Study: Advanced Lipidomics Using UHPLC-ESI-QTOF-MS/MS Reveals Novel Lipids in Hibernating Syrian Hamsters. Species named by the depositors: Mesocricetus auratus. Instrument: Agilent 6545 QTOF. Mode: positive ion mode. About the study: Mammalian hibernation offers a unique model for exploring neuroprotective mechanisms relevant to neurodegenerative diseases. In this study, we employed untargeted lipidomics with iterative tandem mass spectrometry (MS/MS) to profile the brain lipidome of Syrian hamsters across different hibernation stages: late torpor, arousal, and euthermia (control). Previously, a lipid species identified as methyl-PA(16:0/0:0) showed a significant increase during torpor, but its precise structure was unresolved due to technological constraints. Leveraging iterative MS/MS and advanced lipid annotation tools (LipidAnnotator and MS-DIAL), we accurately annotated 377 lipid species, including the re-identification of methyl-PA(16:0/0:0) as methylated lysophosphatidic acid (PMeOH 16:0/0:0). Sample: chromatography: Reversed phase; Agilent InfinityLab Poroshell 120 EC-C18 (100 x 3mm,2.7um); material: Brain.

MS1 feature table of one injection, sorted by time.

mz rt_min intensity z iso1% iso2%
608.3923 3.37 6.1e3 1 29 -
384.3581 3.37 3.6e3 - - -
474.3903 3.37 2.8e3 1 35 -
482.3239 3.37 2.3e3 - - -
622.4072 3.40 6.0e3 1 34 -
550.3864 3.40 2.1e3 - - -
316.3211 3.44 2.1e4 1 20 -
566.3450 3.44 4.8e3 1 25 -
548.3349 3.44 3.0e3 - - -
606.3864 3.44 2.8e3 1 26 -
524.3719 3.46 8.0e4 1 22 3
546.3527 3.46 5.9e3 1 22 -
582.4240 3.46 4.0e3 1 39 -
508.3394 3.49 1.8e4 1 26 -
580.3603 3.49 5.0e3 1 34 9
530.3208 3.49 3.2e3 - - -
495.3292 3.49 2.2e3 1 26 -
490.3738 3.49 2.2e3 - - -
531.4002 3.49 2.2e3 1 30 -
383.3273 3.53 3.0e3 - - -
675.4357 3.53 1.9e3 1 33 -
482.3243 3.55 4.1e4 1 22 -
331.2838 3.55 9.1e3 - - -
353.2662 3.55 8.4e3 1 25 -
504.3056 3.55 5.8e3 1 27 -
313.2741 3.55 3.9e3 - - -
727.6003 3.55 3.5e3 1 50 -
526.2877 3.55 3.0e3 - - -
550.3860 3.57 4.0e3 - - -
482.4047 3.59 2.3e3 1 41 -
470.3990 3.62 4.6e3 1 38 -
674.4400 3.64 2.5e3 - - -
508.3394 3.66 4.9e3 - - -
491.3842 3.69 1.4e4 1 35 5
450.3573 3.69 5.7e3 - - -
455.3128 3.69 2.3e3 1 34 -
523.4104 3.69 1.9e3 1 45 -
444.3805 3.73 1.7e5 1 23 3
228.1958 3.73 1.3e4 - - -
408.3084 3.73 6.1e3 - - -
632.3926 3.73 3.6e3 1 38 -
628.1943 3.76 5.9e3 - - -
688.4550 3.78 3.8e3 - - -
328.3210 3.85 4.7e3 1 25 -
646.4078 3.87 3.2e3 - - -
466.3285 3.90 4.9e3 - - -
444.3801 3.92 1.3e5 1 22 3
228.1958 3.92 7.9e3 - - -
408.3080 3.92 3.3e3 - - -
244.1904 3.92 2.6e3 - - -
824.5646 3.94 8.2e3 1 46 16
792.5738 3.97 6.3e3 1 47 -
830.5515 3.97 2.0e3 1 56 -
808.5690 3.99 8.2e3 1 47 16
587.4266 4.01 2.4e3 - - -
457.3273 4.04 2.6e3 1 36 -
399.3685 4.06 3.6e3 1 28 -
428.3883 4.13 2.9e3 1 32 -
394.3468 4.15 3.1e3 - - -
536.3710 4.20 2.3e3 1 31 -
497.3947 4.29 3.5e3 1 33 -
702.2128 4.32 4.7e3 - - -
439.3417 4.32 3.9e3 1 23 -
474.3785 4.32 2.3e3 - - -
783.6629 4.32 2.1e3 1 47 -
381.2973 4.34 1.8e4 1 25 3
359.3155 4.34 9.1e3 1 25 -
391.2841 4.34 8.8e3 1 22 -
376.3425 4.34 4.4e3 - - -
341.3045 4.34 3.4e3 1 29 -
149.0231 4.34 2.6e3 - - -
747.5909 4.34 2.0e3 - - -
367.3358 4.38 3.2e4 1 23 4
385.3461 4.38 1.1e4 1 24 -
790.5573 4.38 4.8e3 1 46 -
395.3044 4.38 3.3e3 1 26 -
409.3205 4.38 2.8e3 1 25 -
423.3361 4.38 2.4e3 - - -
788.5436 4.40 1.0e4 1 45 -
635.4620 4.40 2.7e3 1 40 28
371.3158 4.43 4.5e3 1 26 -
449.3372 4.43 3.4e3 - - -
401.3423 4.45 1.8e5 1 25 -
823.6581 4.45 2.4e4 1 48 16
806.5538 4.47 3.7e3 1 62 -
170.1540 4.54 1.9e3 - - -
764.5442 4.56 6.1e3 1 48 18
748.5480 4.58 7.3e3 1 41 19
399.3255 4.58 4.7e3 - - -
369.4284 4.58 2.6e3 - - -
746.5324 4.65 3.6e3 1 48 -
788.5432 4.70 7.3e3 - - -
368.4250 4.72 7.9e3 - - -
581.4524 4.72 6.2e3 1 42 11
790.5592 4.72 4.1e3 - - -
763.5590 4.80 3.5e3 - - -
772.5482 4.84 4.7e3 1 50 -
817.2581 4.84 3.6e3 1 67 71
776.2311 4.84 3.3e3 1 70 59
591.4730 4.88 3.4e3 1 34 -
761.5446 4.88 2.0e3 1 59 -
776.5811 4.95 8.8e4 1 41 9
834.6321 4.95 3.0e3 - - -
338.3416 4.99 4.8e3 1 23 -
802.5952 5.03 7.3e3 1 53 15
654.5778 5.05 5.9e3 1 40 11
815.5601 5.05 2.7e3 1 64 -
1065.0412 5.05 2.4e3 2 114 -
1087.0261 5.05 2.2e3 2 93 -
657.2349 5.05 2.0e3 1 31 -
638.5829 5.07 4.4e3 1 44 -
764.5444 5.11 3.2e3 - - -
748.5482 5.11 2.9e3 - - -
409.3254 5.11 2.3e3 - - -
385.3461 5.11 2.1e3 - - -
636.5672 5.17 4.2e3 1 44 -
792.5765 5.19 1.0e5 1 39 9
850.6283 5.19 7.0e3 1 44 15
798.5621 5.19 6.1e3 1 41 -
814.5569 5.19 6.1e3 - - -
834.6318 5.19 4.5e3 1 43 13
800.5779 5.19 3.0e3 1 44 -
776.5813 5.21 1.0e5 1 40 8
818.5903 5.21 2.9e3 1 56 -
802.5948 5.28 5.3e3 1 46 -
774.5653 5.30 3.7e4 - - -
775.5680 5.37 1.7e4 - - -
891.2763 5.46 2.4e3 1 74 68
941.4766 5.53 2.9e3 2 107 -
1181.7507 5.53 1.9e3 1 66 -
657.2352 5.55 5.2e3 1 28 -
820.6053 5.66 3.7e3 1 49 14
367.3355 5.71 4.8e3 1 25 -
804.6103 5.78 4.5e3 1 52 16
429.3730 5.80 3.3e3 - - -
775.5674 5.88 2.4e3 - - -
675.5429 5.92 2.1e3 1 40 -
776.5800 6.11 1.6e4 1 44 11
820.6060 6.11 6.1e3 1 52 11
804.6104 6.13 5.4e3 1 45 13
589.4607 6.22 4.9e3 1 33 16
802.5947 6.29 2.7e3 1 58 -
383.3303 6.32 9.5e3 1 26 -
744.5968 6.39 2.7e3 1 43 -
726.5871 6.39 2.1e3 1 43 -
752.5226 6.50 2.7e3 1 55 -
793.5499 6.50 2.1e3 1 47 -
719.5333 6.60 3.9e3 1 38 -
678.5067 6.60 3.0e3 1 40 -
728.6036 6.65 7.5e3 1 44 11
750.5845 6.65 3.4e3 1 46 -
852.5234 6.65 1.9e3 1 38 -
385.3465 6.69 2.3e4 1 28 5
728.5223 6.74 3.3e3 1 54 19
769.5488 6.74 2.2e3 1 58 -
577.5186 6.98 2.7e3 1 40 -
641.5904 7.15 2.1e3 - - -
640.5873 7.22 5.5e3 - - -
725.5565 7.24 5.1e3 1 38 -
759.5646 7.24 2.7e3 1 57 -
733.5484 7.24 2.6e3 1 42 -
457.3203 7.24 2.3e3 - - -
703.5760 7.26 1.2e5 1 37 7
887.5638 7.26 2.9e3 1 45 26
656.5392 7.26 2.6e3 1 45 -
577.5188 7.28 8.0e3 1 44 9
627.5341 7.28 7.8e3 1 47 12
909.5460 7.28 4.9e3 1 48 19
598.4860 7.28 3.0e3 1 46 -
771.5142 7.30 3.1e3 1 47 -
706.5393 7.32 9.7e4 1 35 7
764.5907 7.34 1.1e4 1 36 10
128.9536 7.34 2.1e3 - - -
369.3511 7.36 3.6e3 - - -
429.2892 7.36 2.9e3 - - -
395.3046 7.40 3.5e3 1 30 -
443.3046 7.40 3.0e3 1 28 -
536.5034 7.40 2.9e3 1 46 -
735.5876 7.40 2.5e3 1 48 -
594.5570 7.43 1.6e4 1 37 8
864.6225 7.43 8.1e3 1 51 16
409.3208 7.43 3.0e3 1 26 -
423.3363 7.43 2.8e3 1 27 -
558.4852 7.43 2.0e3 1 40 -
758.6247 7.43 1.9e3 1 48 -
880.5072 7.45 3.3e3 1 56 16
806.5702 7.47 2.8e4 1 43 12
858.5254 7.47 6.2e3 1 57 19
836.5441 7.49 2.5e4 1 46 13
762.5280 7.49 1.0e4 1 41 -
902.4894 7.49 2.2e3 - - -
784.5093 7.51 2.9e3 1 43 -
729.5909 7.55 1.9e4 1 43 10
751.5720 7.55 2.1e3 1 44 -
732.5556 7.57 2.0e5 1 42 8
790.6077 7.57 3.7e4 1 38 9
754.5359 7.57 7.9e3 1 42 11
764.5232 7.66 2.5e4 1 41 9
786.5048 7.66 3.9e3 1 51 -
788.5434 7.71 5.9e3 1 43 -
